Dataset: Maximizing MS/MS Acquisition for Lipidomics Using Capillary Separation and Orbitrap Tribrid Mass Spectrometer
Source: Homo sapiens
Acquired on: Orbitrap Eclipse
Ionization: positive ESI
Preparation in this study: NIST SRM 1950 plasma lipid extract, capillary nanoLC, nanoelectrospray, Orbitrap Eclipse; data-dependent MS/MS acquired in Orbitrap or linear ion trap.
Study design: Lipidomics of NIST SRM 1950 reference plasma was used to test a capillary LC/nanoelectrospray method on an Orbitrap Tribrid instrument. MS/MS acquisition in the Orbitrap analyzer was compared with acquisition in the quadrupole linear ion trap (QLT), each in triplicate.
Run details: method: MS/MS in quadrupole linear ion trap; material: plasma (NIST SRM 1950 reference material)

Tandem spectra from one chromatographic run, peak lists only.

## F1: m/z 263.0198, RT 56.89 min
++++ (>70%):
217.9180
+++ (30-70%):
161.8050; 163.0590; 196.8080; 221.9740; 246.1121
++ (10-30%):
57.0580; 83.1050; 86.9441; 95.0940; 99.0840; 101.0990; 113.8621; 136.9201; 150.1640; 160.8930; 162.1570; 171.0320; 204.1631; 219.8861; 228.8121; 236.1160; 240.8030; 246.9800
+ (<10%):
104.9410; 109.0810; 123.0830; 129.1081; 131.9571; 133.9571; 140.1360; 152.8110; 164.0230; 178.2190; 190.0961; 198.0060

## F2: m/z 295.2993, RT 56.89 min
++++ (>70%):
225.0240
++ (10-30%):
73.0130; 91.0670; 226.9480

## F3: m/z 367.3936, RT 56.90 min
++++ (>70%):
243.9590
+++ (30-70%):
226.0700
++ (10-30%):
56.9680; 59.0170; 69.0860; 85.0130
+ (<10%):
71.0580; 83.0281; 157.0011; 159.1100; 196.9661; 243.2280; 361.4321

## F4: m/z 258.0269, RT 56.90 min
++++ (>70%):
58.0130
+++ (30-70%):
56.9610; 71.0351; 160.0490; 216.0820; 216.8400; 223.2300; 240.8901
++ (10-30%):
69.0090; 81.0120; 82.9270; 84.0661; 95.1000; 111.1131; 111.9570; 116.8540; 124.8440; 130.9691; 134.9330; 138.9900; 140.0180; 151.9350; 157.8660; 176.0360; 180.9220; 188.1000; 190.1250; 198.1241; 212.0380; 213.8850; 217.1960; 218.1571; 221.9360; 234.0061; 240.0710; 241.2460

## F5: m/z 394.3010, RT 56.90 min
++++ (>70%):
85.0610; 151.0620; 244.7360; 289.0670; 313.7690
+++ (30-70%):
57.9220; 70.9780; 79.0590; 88.9991; 105.0800; 122.9550; 127.1320; 148.9761; 156.1511; 181.9621; 184.1650; 185.1190; 203.0570; 205.9700; 206.9940; 217.2640; 220.0640; 230.1290; 241.0540; 266.1601; 267.8531; 273.9410; 277.0741; 296.9990; 298.1411; 299.2950; 307.2530; 317.0830; 330.3300; 352.0620; 366.0680

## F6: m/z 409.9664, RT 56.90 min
++++ (>70%):
229.0731; 229.9860; 243.8420
+++ (30-70%):
244.7800; 245.1690; 261.9441; 271.0850; 272.0561
++ (10-30%):
135.9341; 148.0390; 162.9990; 189.8450; 203.0440; 217.9481; 219.0780; 233.8360; 238.9310; 240.8281; 250.3000; 260.8320; 262.9630; 264.9481; 270.7000; 287.2621; 287.9470; 298.0230; 307.9290; 343.9200; 344.4110; 348.7210; 349.0871; 366.0730; 382.2730; 391.8950; 392.3010; 393.0161

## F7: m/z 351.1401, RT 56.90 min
++++ (>70%):
228.0760
++ (10-30%):
58.9481; 101.0741
+ (<10%):
57.0450; 84.0700; 94.9450; 199.8431; 210.0990; 211.1431; 230.8551; 333.1790

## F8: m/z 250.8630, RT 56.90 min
++++ (>70%):
59.0251
+++ (30-70%):
98.9940; 148.9590
++ (10-30%):
94.9600; 119.9520; 153.0980; 196.7820; 233.0780
+ (<10%):
57.0241; 105.0790; 117.0770; 121.1291; 151.9711; 205.0520; 206.8000; 228.1950

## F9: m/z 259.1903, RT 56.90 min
++++ (>70%):
113.0360
+++ (30-70%):
54.9581
++ (10-30%):
57.0320; 68.9111; 85.8971; 95.0550; 110.0810; 111.0261; 116.9390; 119.1140; 124.9190; 133.1161; 160.0660; 161.0740; 162.1841; 163.9710; 170.2081; 207.0981; 214.0750; 216.1831; 217.9250
+ (<10%):
70.9210; 82.8790; 97.0000; 105.9890; 112.1401; 121.9701; 127.0171; 137.8371; 146.0140; 147.0931; 168.1170; 177.1850; 186.0481; 219.8811; 225.0000

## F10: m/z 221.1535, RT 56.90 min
++++ (>70%):
149.0070
++ (10-30%):
73.0441; 75.0031; 91.1180; 93.0400
+ (<10%):
121.1080; 177.0200; 209.0200

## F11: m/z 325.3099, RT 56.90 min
++++ (>70%):
56.9440
+++ (30-70%):
68.9661; 70.9390; 82.9270; 85.0721
++ (10-30%):
54.9340; 58.9380; 66.8951; 91.0760; 95.0961; 108.9290; 111.0931; 123.1110; 143.1080; 147.0690; 149.0100; 159.0601; 161.2101; 177.0191; 185.0691; 187.0560; 224.8190; 251.1240; 265.2650; 279.0050; 289.2891; 291.0701
+ (<10%):
79.9961; 101.9760; 118.9650; 120.9461; 125.0860; 197.1340; 204.8821; 280.8690; 297.2560

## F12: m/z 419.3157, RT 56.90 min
++++ (>70%):
171.0890; 172.0990
+++ (30-70%):
57.0071; 71.0120; 149.0410
++ (10-30%):
72.0340; 84.9740; 150.0970; 150.8490
+ (<10%):
58.0040; 74.1020; 86.1141; 98.0440; 103.0090; 113.1161; 116.9990; 132.9080; 156.1390; 176.9260; 197.0320; 210.9541; 229.2150; 235.0891; 246.8450; 270.0390; 289.0831; 290.1250; 318.8840; 323.2700; 340.3661; 350.2171; 361.0640; 376.1720; 378.7540; 403.0010; 412.3790

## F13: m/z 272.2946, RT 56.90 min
++++ (>70%):
56.9541; 153.1181
+++ (30-70%):
68.9130; 83.0961; 84.9641; 111.1491; 114.0101; 125.1370; 149.0510; 211.9281; 230.1501; 237.2631
++ (10-30%):
57.9370; 70.0211; 80.9670; 95.0250; 109.0681; 117.1230; 119.0451; 134.1620; 137.0930; 141.0040; 143.1041; 159.1620; 166.9391; 172.1440; 180.9400; 187.9380; 189.1580; 191.0120; 195.1680; 202.1460; 204.0171; 218.9860; 254.1861; 254.8230

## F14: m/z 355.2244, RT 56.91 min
++++ (>70%):
285.0100
+++ (30-70%):
73.0230; 90.9950
++ (10-30%):
269.0001
+ (<10%):
56.9570

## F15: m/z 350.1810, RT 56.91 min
++++ (>70%):
133.0411; 142.9641; 148.1360; 171.0821
+++ (30-70%):
56.9141; 73.8901; 98.9570; 115.1491; 123.0730; 133.8830; 135.0941; 144.9630; 146.9871; 151.0531; 198.0760; 202.0400; 209.8890; 221.8530; 229.0761; 230.1260; 246.8801; 277.1260; 290.0280; 294.2240; 308.0400
++ (10-30%):
57.8980; 58.8940; 82.9530; 84.1130; 109.0400; 156.1880; 205.9911; 235.9950; 304.0730; 308.3590; 320.0040

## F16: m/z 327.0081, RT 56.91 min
++++ (>70%):
221.0970; 239.0410
+++ (30-70%):
225.0130
++ (10-30%):
99.0330
+ (<10%):
72.9421; 91.0771; 234.0391

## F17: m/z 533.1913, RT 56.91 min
++++ (>70%):
239.1020
+++ (30-70%):
220.8540; 221.1960; 225.0200; 226.1221; 239.8960; 240.2060; 300.0830
++ (10-30%):
73.0480; 91.0280; 149.1310; 167.0550; 167.9701; 221.9580; 222.2710; 299.2710; 393.7220; 434.1641
+ (<10%):
74.0180; 144.9350; 148.8240; 149.9520; 163.8811; 211.0481; 224.1910; 227.0781; 244.8820; 281.2650; 296.1490; 298.9240; 351.9400; 360.1380; 370.1170; 388.3060; 449.5000; 474.6840

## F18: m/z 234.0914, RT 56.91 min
++++ (>70%):
155.0131; 173.0130; 217.0760
+++ (30-70%):
111.1131
++ (10-30%):
44.9160; 54.9121; 85.0110; 89.1110; 100.9871; 128.9970; 147.0320; 198.9930
+ (<10%):
56.9840; 58.9901; 70.9860; 98.9700; 127.1150

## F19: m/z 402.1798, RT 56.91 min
++++ (>70%):
99.0670; 225.0231; 226.0571; 296.1070
+++ (30-70%):
221.1440; 222.1610; 239.1290; 240.1320; 295.0720
++ (10-30%):
72.9440; 91.0881; 148.9960; 149.9260; 166.9660; 167.9970; 171.1640; 185.0341; 227.9960; 300.0650; 314.1200
+ (<10%):
73.9320; 91.9870; 128.9710; 227.1780; 238.7600; 281.9970; 298.8380; 299.2420; 312.8410; 313.3240

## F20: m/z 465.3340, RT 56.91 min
++++ (>70%):
362.0651
+++ (30-70%):
361.0921; 432.0110
++ (10-30%):
72.9450; 91.0570; 225.0180; 344.0321
+ (<10%):
56.9900; 69.9530; 73.9780; 85.0331; 91.9380; 102.0850; 149.0171; 149.9680; 223.1101; 226.9120; 229.1411; 253.0450; 262.7700; 326.7990; 359.9690; 366.3070; 366.9221; 382.8150; 408.2700; 447.3640; 448.2350

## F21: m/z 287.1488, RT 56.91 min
++++ (>70%):
99.0340; 161.9361; 217.8741
+++ (30-70%):
68.9860; 172.0300
++ (10-30%):
54.9440; 85.0950; 125.1520; 134.0700; 160.8280; 163.0280; 163.9281; 173.8720; 229.0751; 245.8980; 269.0851; 270.9380
+ (<10%):
56.9700; 72.8800; 82.9811; 97.1290; 117.0780; 119.0420; 135.0500; 146.8851; 149.0051; 173.1360; 179.8650; 189.7920; 190.1011; 218.8800; 219.9490; 241.0531; 258.9561; 264.1330; 269.7570

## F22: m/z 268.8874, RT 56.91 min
++++ (>70%):
98.9650
+++ (30-70%):
54.9491
+ (<10%):
56.9861; 81.0801; 95.0150

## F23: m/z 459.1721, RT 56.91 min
++++ (>70%):
225.0081
+++ (30-70%):
149.0140; 166.9771; 221.0381; 221.9980; 225.9991; 239.0741; 240.1330; 300.0310
++ (10-30%):
73.0971; 91.0421; 150.1620; 168.0650; 227.1111; 227.9861; 281.0361; 281.9620; 295.1280; 295.9641; 298.6880; 299.0561
+ (<10%):
69.9521; 86.0660; 101.0620; 128.9930; 164.0330; 238.2670; 273.1641; 285.8221; 296.3170; 302.7040; 313.9090; 327.3020; 355.1551; 370.2961; 442.1510

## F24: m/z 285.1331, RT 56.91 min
++++ (>70%):
159.9120
+++ (30-70%):
216.0540
++ (10-30%):
56.9681; 87.9630; 99.0110; 111.9680; 142.0570; 143.0200; 144.0820; 169.9740; 171.9961; 213.9841; 244.0051; 268.7991; 270.8430
+ (<10%):
54.9730; 62.9420; 69.0150; 81.0540; 116.8611; 124.9510; 130.0370; 131.9951; 133.9830; 157.8600; 158.8720; 160.9541; 162.0210; 188.0040; 200.9601; 225.1531; 233.7560; 234.1580; 269.1441

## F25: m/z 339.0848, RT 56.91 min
++++ (>70%):
56.9240; 111.1450
+++ (30-70%):
68.8821; 71.0060; 82.9991; 85.0310; 241.9270; 243.9350; 278.9011
++ (10-30%):
54.9251; 95.0590; 97.1190; 98.9940; 107.0200; 120.9610; 155.0181; 199.1360; 213.9571; 215.9771; 217.2570; 223.1350; 225.1050; 225.8300; 226.2230; 228.0470; 233.0180; 237.1521; 241.0770; 253.0121; 260.8321; 265.0530; 279.2230; 280.1940; 281.1090; 283.1100; 321.1370

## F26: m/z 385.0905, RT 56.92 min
++++ (>70%):
111.0201; 129.0611
+++ (30-70%):
72.9850; 91.0260; 101.0390; 146.9461; 227.0420; 228.0630; 284.9401; 355.1090
++ (10-30%):
56.9680; 70.9340; 150.9991; 174.9110; 219.0990; 221.0410; 223.0270; 225.0210; 225.9811; 239.0721; 240.0420; 241.0880; 242.0071; 246.9310
+ (<10%):
148.9351; 162.8861; 167.0890; 169.0331; 223.9831; 284.2470; 297.2720; 298.2820; 299.0721; 342.0701; 360.0030; 373.0911

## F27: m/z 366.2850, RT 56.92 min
++++ (>70%):
56.9650
+++ (30-70%):
88.0610; 101.0120; 157.1191
++ (10-30%):
98.8811; 112.8560; 115.0841; 175.0780; 199.8891; 220.1361; 242.8150; 262.8181; 268.0150; 270.0461; 278.6901; 284.1160; 302.9521; 323.9450
+ (<10%):
80.9740; 85.0521; 102.0620; 159.1180; 165.0750; 192.8951; 203.1180; 224.9061; 244.1661; 252.3101; 275.8110; 277.1501; 277.9500; 280.9860; 281.9810; 285.0150; 302.0341; 349.1460

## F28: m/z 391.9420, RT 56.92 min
++++ (>70%):
150.0181
+++ (30-70%):
149.0770; 160.0731; 218.8200; 244.9820; 262.9140; 302.8610
++ (10-30%):
81.0730; 83.9780; 96.9450; 99.1160; 151.0990; 157.9960; 183.2310; 187.9550; 188.9750; 196.9950; 202.0830; 203.1360; 207.9011; 216.0540; 217.8740; 225.2200; 233.2030; 244.1011; 250.9071; 264.7360; 272.0630; 287.8270; 311.1430; 327.2040; 329.1650; 337.2440; 357.9880; 361.0040; 375.1901

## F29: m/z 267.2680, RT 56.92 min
++++ (>70%):
57.0120; 84.9820; 98.9550
+++ (30-70%):
69.0600; 71.0141; 97.0550; 109.0830; 133.1180; 151.0501; 160.9490; 243.9830; 249.0130
++ (10-30%):
54.9460; 82.9991; 94.9940; 102.9291; 105.0040; 106.9840; 111.1220; 118.9870; 121.1270; 124.8470; 127.1340; 137.1100; 146.9730; 149.0451; 152.9250; 158.9071; 163.1780; 164.8560; 175.1151; 179.1901; 197.1661; 207.2200; 222.0980; 225.8650

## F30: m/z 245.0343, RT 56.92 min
++++ (>70%):
162.9870
+++ (30-70%):
144.9171; 160.9570; 217.0120
++ (10-30%):
178.9510; 218.9810
+ (<10%):
54.9940; 84.0920; 86.0220; 99.0670; 114.0751; 133.0511; 158.8430; 160.0280; 161.9821; 170.9940; 176.9480; 214.9890; 235.0590
